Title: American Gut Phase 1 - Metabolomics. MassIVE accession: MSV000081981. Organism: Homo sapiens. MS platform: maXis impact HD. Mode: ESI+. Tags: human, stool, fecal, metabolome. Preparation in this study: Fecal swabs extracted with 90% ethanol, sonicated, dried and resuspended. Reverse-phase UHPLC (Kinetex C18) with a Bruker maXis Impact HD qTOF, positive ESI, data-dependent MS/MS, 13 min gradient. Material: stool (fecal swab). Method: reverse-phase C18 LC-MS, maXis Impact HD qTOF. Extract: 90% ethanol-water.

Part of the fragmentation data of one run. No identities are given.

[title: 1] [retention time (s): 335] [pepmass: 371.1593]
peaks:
121.0965 = 9, 123.0782 = 7, 199.0381 = 9, 201.9351 = 8, 207.0482 = 10, 211.1362 = 11, 228.9911 = 7, 233.1820 = 9, 233.2195 = 7, 259.0658 = 9
293.2004 = 7, 320.1719 = 7, 355.2602 = 23, 371.1586 = 100
$$$$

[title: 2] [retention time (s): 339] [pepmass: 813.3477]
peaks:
89.0578 = 13, 134.0929 = 11, 169.0986 = 13, 195.1161 = 18, 251.1805 = 35, 311.2007 = 29, 373.2217 = 14, 513.2408 = 11, 751.3339 = 22, 753.3348 = 44
809.4139 = 14, 810.4839 = 12, 811.3659 = 30, 813.3529 = 100
$$$$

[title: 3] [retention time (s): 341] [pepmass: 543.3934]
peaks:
89.0581 = 4, 133.0834 = 4, 199.1680 = 100, 200.1715 = 12, 525.3632 = 17, 526.3696 = 4, 543.3926 = 8
$$$$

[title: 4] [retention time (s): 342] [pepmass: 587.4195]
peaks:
89.0589 = 4, 133.0843 = 4, 199.1680 = 100, 200.1711 = 12, 569.3890 = 17, 570.3900 = 5, 587.4185 = 12
$$$$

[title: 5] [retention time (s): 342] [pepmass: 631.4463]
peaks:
89.0580 = 5, 133.0850 = 6, 199.1681 = 100, 200.1717 = 11, 613.4160 = 11, 614.4193 = 4, 631.4460 = 17
$$$$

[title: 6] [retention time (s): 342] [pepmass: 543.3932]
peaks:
89.0585 = 5, 133.0841 = 4, 177.1101 = 2, 199.1680 = 100, 200.1719 = 13, 525.3632 = 18, 526.3691 = 6, 543.3942 = 8
$$$$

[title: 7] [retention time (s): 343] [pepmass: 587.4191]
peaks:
89.0583 = 5, 133.0849 = 5, 177.1099 = 2, 199.1683 = 100, 200.1712 = 13, 419.2267 = 2, 569.3890 = 16, 570.3936 = 6, 587.4193 = 10
$$$$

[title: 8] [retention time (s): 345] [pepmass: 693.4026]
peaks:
199.1681 = 3, 267.1510 = 3, 349.1779 = 5, 371.1641 = 7, 409.2372 = 3, 635.4029 = 5, 636.3820 = 2, 673.4556 = 2, 683.3967 = 2, 687.8398 = 2
690.4019 = 3, 691.1828 = 3, 691.4584 = 6, 693.4036 = 100
$$$$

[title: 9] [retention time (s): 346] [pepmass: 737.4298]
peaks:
93.0584 = 7, 257.1061 = 9, 282.2259 = 7, 297.1858 = 11, 371.1619 = 18, 385.1814 = 12, 397.2374 = 10, 553.3370 = 7, 649.0963 = 10, 670.3645 = 10
679.4102 = 8, 734.3622 = 14, 735.4880 = 16, 737.4298 = 100
$$$$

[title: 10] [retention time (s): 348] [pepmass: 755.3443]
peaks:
155.0831 = 11, 171.1355 = 11, 187.1585 = 11, 253.1876 = 15, 313.2119 = 17, 455.2323 = 11, 575.2818 = 15, 635.3069 = 14, 663.4240 = 11, 695.3314 = 25
752.3539 = 21, 753.2963 = 11, 753.3733 = 42, 755.3494 = 100
$$$$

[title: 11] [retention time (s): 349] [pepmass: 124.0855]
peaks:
83.0596 = 7, 116.9381 = 5, 124.0855 = 100
$$$$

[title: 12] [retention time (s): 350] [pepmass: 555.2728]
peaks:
90.0604 = 11, 127.1447 = 15, 177.1242 = 28, 250.0809 = 10, 259.1373 = 11, 273.2476 = 11, 281.2578 = 12, 426.8208 = 10, 473.3344 = 11, 495.2551 = 22
496.3018 = 10, 553.2865 = 13, 553.3219 = 16, 555.2786 = 100
$$$$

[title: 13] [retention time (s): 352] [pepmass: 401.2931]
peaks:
111.0268 = 62, 115.9567 = 71, 119.0855 = 76, 143.0144 = 100, 167.9429 = 57, 231.1071 = 50, 248.1791 = 57, 279.1296 = 67, 287.2056 = 69, 344.2310 = 90
344.9957 = 60, 385.2348 = 67, 390.6928 = 81, 399.2568 = 71
$$$$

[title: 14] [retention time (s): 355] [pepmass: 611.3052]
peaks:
173.1341 = 9, 295.2234 = 10, 369.2358 = 8, 429.2635 = 9, 431.2391 = 11, 491.2625 = 20, 549.3082 = 13, 551.2746 = 17, 551.3192 = 12, 552.2897 = 13
608.3035 = 15, 608.3878 = 13, 609.3192 = 67, 611.3083 = 100
$$$$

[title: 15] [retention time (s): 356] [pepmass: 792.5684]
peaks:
89.0569 = 23, 133.0846 = 17, 219.1234 = 15, 221.1347 = 14, 429.7524 = 11, 467.3333 = 11, 615.3073 = 11, 635.3922 = 13, 693.4814 = 13, 735.3728 = 15
789.3458 = 10, 789.4596 = 14, 790.6042 = 20, 792.5682 = 100
$$$$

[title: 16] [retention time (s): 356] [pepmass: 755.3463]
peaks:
171.1398 = 14, 197.1332 = 7, 215.1289 = 6, 253.1924 = 25, 513.2786 = 6, 635.2949 = 9, 636.3126 = 7, 693.3422 = 8, 695.3331 = 13, 696.3278 = 10
697.3251 = 5, 753.3685 = 19, 753.4984 = 99, 755.3469 = 100
$$$$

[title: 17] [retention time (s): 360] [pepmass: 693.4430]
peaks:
121.1026 = 5, 213.1825 = 4, 373.2619 = 6, 399.1910 = 5, 517.2853 = 6, 555.3144 = 8, 615.3469 = 8, 635.3395 = 9, 637.3475 = 10, 638.3489 = 6
689.4598 = 5, 690.4545 = 11, 691.4553 = 11, 693.4408 = 100
$$$$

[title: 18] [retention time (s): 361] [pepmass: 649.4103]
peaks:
131.0860 = 7, 139.0978 = 6, 144.0813 = 8, 173.1313 = 7, 191.1835 = 6, 280.2328 = 7, 369.2110 = 8, 582.7577 = 6, 593.3602 = 7, 646.3758 = 7
646.4316 = 13, 647.3766 = 8, 647.4296 = 11, 649.4174 = 100
$$$$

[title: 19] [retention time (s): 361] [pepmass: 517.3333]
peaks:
177.1166 = 5, 214.1854 = 4, 305.1759 = 6, 395.2359 = 6, 395.2870 = 4, 443.2599 = 5, 454.1732 = 5, 468.3008 = 5, 472.1906 = 9, 497.3206 = 5
498.3196 = 5, 514.3188 = 7, 515.3594 = 10, 517.3348 = 100
$$$$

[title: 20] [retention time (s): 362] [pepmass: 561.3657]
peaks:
133.0923 = 9, 305.2404 = 10, 306.1194 = 8, 368.2155 = 8, 370.2500 = 11, 445.2614 = 9, 446.2823 = 8, 457.3452 = 8, 501.3362 = 8, 544.4756 = 10
554.3365 = 11, 558.3571 = 19, 559.3497 = 9, 561.3667 = 100
$$$$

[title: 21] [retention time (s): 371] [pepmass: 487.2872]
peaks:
95.0827 = 2, 97.0300 = 2, 107.0491 = 2, 117.0871 = 2, 133.0842 = 2, 175.0872 = 2, 235.7960 = 2, 248.1376 = 2, 315.1461 = 3, 337.2041 = 2
397.2316 = 2, 438.7871 = 2, 485.2975 = 6, 487.2864 = 100
$$$$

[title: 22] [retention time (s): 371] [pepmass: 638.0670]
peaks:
89.0580 = 49, 133.0842 = 65, 144.0758 = 19, 166.0891 = 24, 177.1118 = 61, 188.1038 = 17, 199.1251 = 20, 210.1135 = 15, 221.1382 = 19, 630.4043 = 18
631.0657 = 16, 636.0703 = 41, 636.4100 = 39, 638.0579 = 100
$$$$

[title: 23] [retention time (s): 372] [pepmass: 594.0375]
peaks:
85.0996 = 41, 89.0582 = 76, 121.0643 = 22, 133.0854 = 100, 144.0746 = 20, 166.0908 = 20, 177.1130 = 52, 247.2029 = 26, 291.2310 = 33, 407.2013 = 23
588.0225 = 19, 588.3535 = 21, 592.0463 = 22, 594.0315 = 74
$$$$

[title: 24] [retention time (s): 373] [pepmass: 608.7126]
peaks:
89.0583 = 81, 121.0631 = 32, 133.0844 = 100, 166.0902 = 32, 177.1104 = 59, 188.1030 = 38, 210.1164 = 36, 221.1368 = 28, 227.1987 = 24, 229.1926 = 29
407.2013 = 27, 451.2304 = 24, 551.2845 = 26, 608.7069 = 66
$$$$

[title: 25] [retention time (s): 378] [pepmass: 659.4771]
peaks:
89.0586 = 5, 133.0842 = 6, 177.1111 = 2, 227.1995 = 100, 228.2024 = 15, 641.4476 = 11, 642.4521 = 4, 659.4777 = 18
$$$$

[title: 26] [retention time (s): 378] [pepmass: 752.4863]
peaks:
227.2009 = 2, 228.2018 = 2, 551.3063 = 4, 752.4864 = 100
$$$$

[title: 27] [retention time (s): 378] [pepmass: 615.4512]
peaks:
89.0586 = 4, 133.0849 = 5, 177.1104 = 3, 227.1995 = 100, 228.2030 = 15, 597.4223 = 18, 598.4255 = 7, 615.4512 = 20
$$$$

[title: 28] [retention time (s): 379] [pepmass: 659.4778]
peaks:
89.0586 = 5, 133.0846 = 6, 177.1109 = 3, 227.1994 = 100, 228.2028 = 16, 463.2527 = 2, 641.4484 = 12, 642.4507 = 4, 659.4782 = 20
$$$$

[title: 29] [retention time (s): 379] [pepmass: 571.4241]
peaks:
89.0587 = 4, 133.0849 = 3, 177.1105 = 2, 227.1995 = 100, 228.2028 = 15, 229.2059 = 2, 553.3946 = 15, 554.3989 = 4, 571.4241 = 9
$$$$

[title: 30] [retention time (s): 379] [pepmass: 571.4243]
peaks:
89.0589 = 3, 133.0843 = 4, 227.1994 = 100, 228.2029 = 16, 553.3952 = 16, 554.3987 = 5, 571.4252 = 10
$$$$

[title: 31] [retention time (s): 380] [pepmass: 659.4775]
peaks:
89.0585 = 4, 133.0850 = 8, 177.1111 = 2, 227.1996 = 100, 228.2029 = 16, 463.2517 = 3, 597.4201 = 3, 641.4497 = 12, 642.4506 = 4, 659.4780 = 21
$$$$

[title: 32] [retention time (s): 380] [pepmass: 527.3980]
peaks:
89.0590 = 2, 133.0838 = 3, 227.1994 = 100, 228.2025 = 15, 509.3689 = 15, 510.3725 = 4, 527.3976 = 5
$$$$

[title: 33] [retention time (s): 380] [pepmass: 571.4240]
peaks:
89.0586 = 4, 133.0840 = 4, 227.1993 = 100, 228.2025 = 15, 553.3948 = 16, 554.3976 = 5, 571.4244 = 10
$$$$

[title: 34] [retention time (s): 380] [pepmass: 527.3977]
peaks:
89.0588 = 3, 133.0846 = 3, 227.1993 = 100, 228.2027 = 16, 509.3681 = 15, 510.3714 = 4, 527.3964 = 4
$$$$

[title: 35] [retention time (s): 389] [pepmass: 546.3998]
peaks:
121.0627 = 17, 133.0841 = 90, 165.0918 = 18, 199.1269 = 20, 231.2090 = 26, 247.2048 = 32, 291.2269 = 39, 403.2263 = 17, 411.2742 = 31, 465.2499 = 17
471.2944 = 22, 529.3743 = 100, 530.3738 = 23, 546.3933 = 92
$$$$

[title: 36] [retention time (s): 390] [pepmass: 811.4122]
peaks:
451.2835 = 10, 511.3045 = 7, 571.3323 = 13, 631.3400 = 13, 632.3428 = 5, 691.3611 = 9, 751.3804 = 22, 752.3915 = 7, 807.4830 = 6, 807.5454 = 8
808.4290 = 6, 808.5258 = 7, 809.4313 = 26, 811.4134 = 100
$$$$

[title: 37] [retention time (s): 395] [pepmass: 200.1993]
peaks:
83.0801 = 6, 84.0768 = 11, 85.0948 = 4, 107.0868 = 8, 125.1142 = 8, 156.9885 = 7, 163.1436 = 6, 181.1556 = 4, 200.1986 = 100
$$$$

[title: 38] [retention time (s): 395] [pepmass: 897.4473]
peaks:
477.3143 = 3, 537.3119 = 4, 597.3384 = 11, 657.3586 = 8, 717.3873 = 7, 775.4420 = 3, 777.4044 = 10, 836.4509 = 4, 837.4359 = 13, 838.4422 = 4
893.5802 = 14, 895.4622 = 24, 895.6089 = 7, 897.4506 = 100
$$$$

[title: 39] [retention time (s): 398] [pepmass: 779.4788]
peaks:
89.0579 = 3, 123.1144 = 2, 133.0856 = 2, 227.2018 = 7, 228.2018 = 6, 229.2083 = 3, 242.2883 = 2, 291.2314 = 2, 775.5406 = 13, 776.4504 = 4
776.5334 = 8, 777.4199 = 5, 777.4977 = 15, 779.4771 = 100
$$$$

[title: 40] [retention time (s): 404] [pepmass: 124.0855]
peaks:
84.9610 = 5, 115.9609 = 3, 124.0850 = 100
$$$$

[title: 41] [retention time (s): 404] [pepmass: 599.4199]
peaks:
205.1060 = 2, 227.1994 = 100, 228.2018 = 15, 255.2279 = 4, 599.4174 = 15
$$$$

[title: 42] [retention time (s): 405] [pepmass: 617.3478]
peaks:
245.9340 = 55, 246.9184 = 37, 247.9305 = 39, 269.9353 = 43, 289.9439 = 41, 331.9542 = 46, 351.9598 = 37, 413.9762 = 35, 455.9875 = 34, 475.9910 = 37
477.9865 = 46, 540.0052 = 92, 558.0173 = 41, 617.3531 = 100
$$$$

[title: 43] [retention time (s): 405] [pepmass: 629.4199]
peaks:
133.0845 = 2, 173.1360 = 2, 221.1317 = 2, 227.1991 = 15, 228.2026 = 2, 255.2405 = 2, 256.2307 = 3, 270.8467 = 2, 324.1712 = 2, 346.3298 = 2
359.2131 = 2, 587.3385 = 2, 626.3924 = 2, 629.4239 = 100
$$$$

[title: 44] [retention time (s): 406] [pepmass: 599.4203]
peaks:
81.0683 = 2, 89.0604 = 3, 107.0823 = 3, 133.0854 = 4, 225.1897 = 2, 227.1992 = 100, 228.2054 = 16, 255.2313 = 2, 553.3978 = 3, 588.8612 = 2
596.3586 = 2, 596.8880 = 3, 597.3967 = 4, 599.4195 = 17
$$$$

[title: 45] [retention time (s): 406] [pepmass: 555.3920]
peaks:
89.0589 = 2, 133.0840 = 5, 227.1991 = 100, 228.2024 = 14, 255.2291 = 12, 256.2291 = 3, 509.3669 = 3, 553.3558 = 3, 555.3882 = 13
$$$$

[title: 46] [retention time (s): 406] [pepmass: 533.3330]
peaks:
89.0584 = 12, 95.0841 = 5, 133.0835 = 16, 177.1123 = 6, 227.1696 = 5, 227.1990 = 54, 228.1998 = 5, 255.2302 = 77, 256.2324 = 12, 522.8430 = 4
530.3032 = 20, 531.3095 = 8, 531.3837 = 48, 533.3298 = 100
$$$$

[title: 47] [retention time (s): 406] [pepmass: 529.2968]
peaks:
85.1024 = 4, 133.0843 = 5, 166.0872 = 7, 177.1120 = 10, 255.2293 = 60, 256.2332 = 12, 315.2149 = 4, 457.2763 = 13, 509.4027 = 4, 522.3516 = 5
522.8443 = 5, 526.4066 = 5, 526.4377 = 6, 529.2990 = 100
$$$$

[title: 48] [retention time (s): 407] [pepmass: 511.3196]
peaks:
89.0579 = 12, 117.0879 = 3, 133.0839 = 10, 144.0759 = 3, 177.1128 = 5, 227.1988 = 50, 228.2029 = 7, 255.2308 = 61, 256.2334 = 12, 500.8307 = 2
501.3244 = 3, 509.3103 = 3, 509.3488 = 3, 511.3179 = 100
$$$$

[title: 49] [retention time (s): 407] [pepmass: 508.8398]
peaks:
89.0593 = 10, 133.0853 = 7, 177.1105 = 8, 211.2059 = 8, 221.1367 = 5, 227.1992 = 87, 228.2016 = 12, 232.1239 = 6, 255.2301 = 100, 256.2346 = 25
465.3452 = 6, 500.3206 = 5, 506.3084 = 5, 507.2939 = 10
$$$$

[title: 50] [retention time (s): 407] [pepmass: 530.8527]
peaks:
89.0605 = 8, 133.0823 = 5, 177.1095 = 4, 232.1238 = 5, 255.2312 = 67, 256.2397 = 8, 276.1533 = 4, 315.1876 = 3, 457.2775 = 14, 461.2603 = 3
522.3435 = 11, 522.8368 = 4, 529.2983 = 100, 530.8574 = 4
$$$$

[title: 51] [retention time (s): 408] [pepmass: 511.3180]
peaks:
89.0615 = 4, 133.0845 = 4, 177.1115 = 2, 211.2040 = 2, 227.1994 = 100, 228.2044 = 17, 255.2302 = 42, 256.2349 = 7, 257.2367 = 2, 465.3357 = 3
493.3365 = 3, 500.3282 = 3, 509.3192 = 3, 511.3183 = 77
$$$$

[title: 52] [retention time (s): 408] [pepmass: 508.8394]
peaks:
89.0584 = 8, 133.0815 = 4, 144.0734 = 3, 177.1124 = 4, 211.2004 = 5, 227.1988 = 100, 228.2022 = 16, 255.2312 = 67, 256.2340 = 13, 387.2472 = 3
465.3401 = 7, 500.3222 = 3, 507.2915 = 3, 508.8410 = 3
$$$$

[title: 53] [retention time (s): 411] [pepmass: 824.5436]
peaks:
255.2305 = 3, 256.2341 = 2, 257.2399 = 1, 595.3306 = 2, 820.5956 = 2, 824.5442 = 100
$$$$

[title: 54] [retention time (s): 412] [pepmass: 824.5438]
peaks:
255.2297 = 2, 256.2336 = 2, 595.3311 = 2, 820.5891 = 2, 824.5433 = 100
$$$$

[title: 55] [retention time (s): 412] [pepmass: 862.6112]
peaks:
89.0576 = 5, 133.0862 = 8, 255.2305 = 100, 256.2346 = 22, 257.2390 = 2, 299.2568 = 2, 779.5222 = 3, 845.5793 = 3, 846.5911 = 2, 862.6126 = 59
$$$$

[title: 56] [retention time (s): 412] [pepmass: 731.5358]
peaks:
89.0588 = 5, 133.0843 = 6, 255.2310 = 100, 256.2340 = 16, 257.2364 = 2, 507.2758 = 3, 713.5079 = 6, 714.5096 = 3, 731.5359 = 21
$$$$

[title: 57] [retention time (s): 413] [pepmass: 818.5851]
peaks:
89.0585 = 5, 133.0843 = 8, 177.1091 = 3, 255.2303 = 100, 256.2344 = 17, 801.5557 = 4, 818.5854 = 63
$$$$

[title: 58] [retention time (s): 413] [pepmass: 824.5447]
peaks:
255.2305 = 2, 256.2354 = 3, 595.3298 = 2, 820.5905 = 2, 824.5444 = 100
$$$$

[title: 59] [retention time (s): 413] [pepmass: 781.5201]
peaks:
779.5144 = 100, 781.5216 = 10
$$$$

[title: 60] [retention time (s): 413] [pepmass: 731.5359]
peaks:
89.0585 = 5, 133.0845 = 7, 177.1114 = 3, 255.2309 = 100, 256.2344 = 20, 507.2767 = 2, 713.5065 = 12, 714.5106 = 5, 731.5352 = 36
$$$$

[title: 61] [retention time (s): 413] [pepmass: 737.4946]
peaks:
735.4882 = 100, 737.4944 = 11
$$$$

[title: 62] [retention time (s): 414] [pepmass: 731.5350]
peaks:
89.0588 = 6, 133.0854 = 7, 177.1117 = 2, 255.2307 = 100, 256.2334 = 14, 257.2378 = 2, 507.2763 = 2, 713.5057 = 7, 714.5109 = 3, 731.5363 = 23
$$$$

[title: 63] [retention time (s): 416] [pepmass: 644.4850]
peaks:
89.0584 = 4, 133.0844 = 4, 255.2307 = 100, 256.2337 = 18, 419.2239 = 3, 625.4524 = 13, 626.4562 = 5, 642.4789 = 44, 644.4845 = 4
$$$$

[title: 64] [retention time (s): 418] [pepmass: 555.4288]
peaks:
89.0587 = 2, 133.0844 = 4, 255.2306 = 100, 256.2339 = 18, 257.2373 = 2, 537.4001 = 24, 538.4044 = 7, 555.4288 = 10
$$$$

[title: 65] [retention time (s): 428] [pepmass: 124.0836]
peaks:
123.0917 = 10, 124.0857 = 100
$$$$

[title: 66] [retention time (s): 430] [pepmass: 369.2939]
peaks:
113.1105 = 10, 117.0900 = 6, 121.1009 = 6, 131.0825 = 6, 148.1254 = 8, 164.9185 = 5, 171.0725 = 5, 173.0743 = 6, 191.1788 = 9, 225.1340 = 6
261.2561 = 6, 355.0703 = 7, 367.3325 = 12, 369.2904 = 100
$$$$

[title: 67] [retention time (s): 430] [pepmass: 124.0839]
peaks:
123.0905 = 12, 123.1168 = 3, 124.0391 = 7, 124.0857 = 100
$$$$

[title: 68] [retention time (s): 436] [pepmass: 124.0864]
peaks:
83.0606 = 9, 84.0450 = 5, 116.9689 = 3, 124.0850 = 100
$$$$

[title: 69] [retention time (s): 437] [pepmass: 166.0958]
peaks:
85.0378 = 4, 106.0629 = 5, 124.0870 = 40, 166.0968 = 100
$$$$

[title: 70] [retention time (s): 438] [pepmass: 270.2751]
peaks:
162.1009 = 11, 186.0901 = 10, 214.1007 = 9, 217.1220 = 10, 226.2561 = 9, 229.2319 = 7, 270.2777 = 100
$$$$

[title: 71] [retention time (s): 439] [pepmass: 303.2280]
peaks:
175.0596 = 5, 212.2435 = 5, 222.9886 = 6, 229.1433 = 7, 261.1949 = 9, 267.1756 = 6, 300.8684 = 6, 303.2265 = 100
$$$$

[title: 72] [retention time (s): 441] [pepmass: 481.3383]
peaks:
85.1016 = 4, 87.0455 = 4, 89.0585 = 11, 133.0854 = 16, 171.1373 = 4, 177.1109 = 11, 239.2404 = 4, 262.7052 = 2, 268.1352 = 3, 283.2621 = 100
284.2652 = 22, 342.7940 = 3, 349.2115 = 2, 479.3289 = 12
$$$$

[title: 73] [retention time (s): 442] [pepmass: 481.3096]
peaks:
83.0846 = 3, 87.0421 = 6, 89.0595 = 9, 90.0648 = 3, 117.0883 = 3, 133.0841 = 16, 177.1096 = 11, 188.1003 = 3, 221.1411 = 5, 239.2373 = 5
283.2625 = 100, 284.2660 = 14, 285.2675 = 4, 481.3058 = 93
$$$$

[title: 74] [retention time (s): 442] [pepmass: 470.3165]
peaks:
97.1001 = 14, 162.1384 = 10, 177.1108 = 15, 189.1124 = 12, 200.1301 = 7, 218.1661 = 6, 221.1455 = 8, 221.2341 = 7, 222.1372 = 6, 239.2331 = 8
283.2635 = 100, 284.2674 = 38, 467.2261 = 7, 470.3106 = 34
$$$$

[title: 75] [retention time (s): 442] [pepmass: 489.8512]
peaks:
85.1050 = 3, 89.0572 = 12, 133.0854 = 12, 166.0900 = 6, 177.1181 = 6, 199.1655 = 3, 239.2319 = 4, 255.2266 = 8, 283.2610 = 100, 284.2642 = 23
426.3472 = 4, 487.3257 = 6, 488.2076 = 4, 488.2987 = 13
$$$$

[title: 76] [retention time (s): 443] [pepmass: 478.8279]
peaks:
80.0541 = 3, 89.0567 = 3, 95.0848 = 3, 133.0829 = 11, 146.0907 = 3, 166.0849 = 4, 177.1086 = 7, 221.1335 = 2, 239.2341 = 8, 265.1601 = 3
283.2621 = 100, 284.2666 = 21, 351.2006 = 3, 470.8235 = 3
$$$$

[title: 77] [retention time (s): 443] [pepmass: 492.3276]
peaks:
81.0690 = 5, 87.0394 = 4, 97.1007 = 4, 113.1371 = 4, 144.0745 = 5, 188.1030 = 6, 199.1729 = 5, 239.2366 = 12, 255.2312 = 26, 283.2624 = 100
284.2685 = 28, 378.2220 = 7, 421.2377 = 5, 489.8065 = 6
$$$$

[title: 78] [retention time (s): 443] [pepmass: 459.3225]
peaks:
80.0529 = 4, 85.1009 = 9, 89.0579 = 24, 109.0994 = 3, 133.0844 = 33, 177.1113 = 5, 219.1176 = 3, 221.1367 = 4, 221.2282 = 3, 239.2350 = 5
283.2625 = 100, 284.2625 = 20, 285.2588 = 3, 457.3528 = 3
$$$$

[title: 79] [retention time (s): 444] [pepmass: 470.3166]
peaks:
89.0583 = 14, 95.0814 = 8, 109.0998 = 9, 125.1317 = 5, 133.0842 = 9, 177.1098 = 12, 210.1165 = 9, 221.2221 = 5, 239.2380 = 10, 254.1433 = 6
283.2619 = 100, 284.2637 = 29, 397.2605 = 6, 470.3187 = 19
$$$$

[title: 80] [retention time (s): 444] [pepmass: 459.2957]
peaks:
87.0402 = 2, 89.0583 = 19, 131.0679 = 2, 133.0850 = 14, 134.0872 = 2, 175.0961 = 3, 177.1062 = 5, 222.1442 = 2, 283.2103 = 4, 283.2635 = 77
284.2638 = 10, 285.2693 = 3, 457.3503 = 5, 459.2935 = 100
$$$$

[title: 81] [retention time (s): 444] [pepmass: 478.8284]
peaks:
81.0681 = 7, 83.0844 = 8, 89.0579 = 9, 133.0835 = 19, 199.1703 = 10, 210.1162 = 7, 239.2336 = 6, 254.1451 = 12, 255.2276 = 5, 283.2624 = 100
284.2656 = 29, 333.2005 = 6, 470.8217 = 10, 478.8251 = 6
$$$$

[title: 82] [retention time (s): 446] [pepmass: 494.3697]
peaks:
125.1196 = 6, 131.0718 = 6, 148.0661 = 6, 163.1128 = 7, 227.2095 = 11, 236.2112 = 7, 255.2001 = 7, 255.2318 = 100, 283.1752 = 7, 284.2634 = 6
315.2422 = 6, 396.2121 = 6, 449.3448 = 6, 494.3708 = 18
$$$$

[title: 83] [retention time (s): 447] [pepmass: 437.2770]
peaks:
85.0672 = 6, 85.0966 = 6, 87.0421 = 14, 98.9828 = 66, 123.1135 = 8, 133.0608 = 8, 133.0853 = 8, 166.0873 = 8, 199.1710 = 10, 267.1728 = 10
283.2623 = 31, 335.0879 = 7, 434.7742 = 7, 437.2832 = 100
$$$$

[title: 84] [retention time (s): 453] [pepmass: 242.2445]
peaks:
85.1081 = 10, 97.1006 = 6, 111.0782 = 7, 131.8998 = 9, 163.1503 = 4, 200.2106 = 5, 207.9641 = 9, 211.8571 = 8, 242.2471 = 100
$$$$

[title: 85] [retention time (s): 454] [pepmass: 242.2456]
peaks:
85.0998 = 5, 91.0698 = 8, 180.1363 = 7, 199.1326 = 7, 224.1163 = 4, 242.2463 = 100
$$$$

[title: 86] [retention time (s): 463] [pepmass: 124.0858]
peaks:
83.0596 = 1, 95.0856 = 1, 102.9475 = 1, 107.0604 = 1, 124.0852 = 100
$$$$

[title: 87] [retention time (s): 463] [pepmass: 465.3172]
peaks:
135.1197 = 24, 140.1020 = 24, 177.0913 = 22, 179.0806 = 24, 185.1267 = 26, 188.1057 = 35, 224.0632 = 23, 229.1076 = 35, 255.2446 = 33, 297.2547 = 26
345.2798 = 43, 386.0953 = 27, 405.3075 = 100, 463.3450 = 49
$$$$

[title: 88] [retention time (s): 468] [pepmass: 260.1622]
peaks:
117.0559 = 2, 138.0619 = 3, 146.0591 = 3, 147.0652 = 2, 151.0759 = 2, 175.0605 = 6, 179.2310 = 3, 188.0676 = 7, 189.0829 = 3, 199.0912 = 2
202.0684 = 3, 219.2712 = 3, 242.1463 = 3, 260.1620 = 100
$$$$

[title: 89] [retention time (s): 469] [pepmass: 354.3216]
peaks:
75.0269 = 10, 131.0894 = 13, 145.1027 = 7, 147.0840 = 10, 247.2241 = 8, 295.2833 = 10, 303.2942 = 7, 313.2940 = 16, 314.2852 = 7, 331.3008 = 100
332.3061 = 29, 333.3127 = 8, 349.3096 = 9, 354.3187 = 67
$$$$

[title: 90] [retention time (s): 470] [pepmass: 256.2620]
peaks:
95.0817 = 7, 174.0531 = 10, 175.0604 = 15, 188.0674 = 13, 256.2602 = 100
$$$$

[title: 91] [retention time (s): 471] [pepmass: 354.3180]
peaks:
75.0259 = 17, 77.0032 = 13, 95.0162 = 7, 113.0766 = 9, 131.0801 = 8, 132.0921 = 11, 143.0893 = 9, 147.0860 = 9, 188.0906 = 8, 212.2362 = 13
313.2858 = 28, 331.3016 = 100, 332.3071 = 12, 354.3196 = 44
$$$$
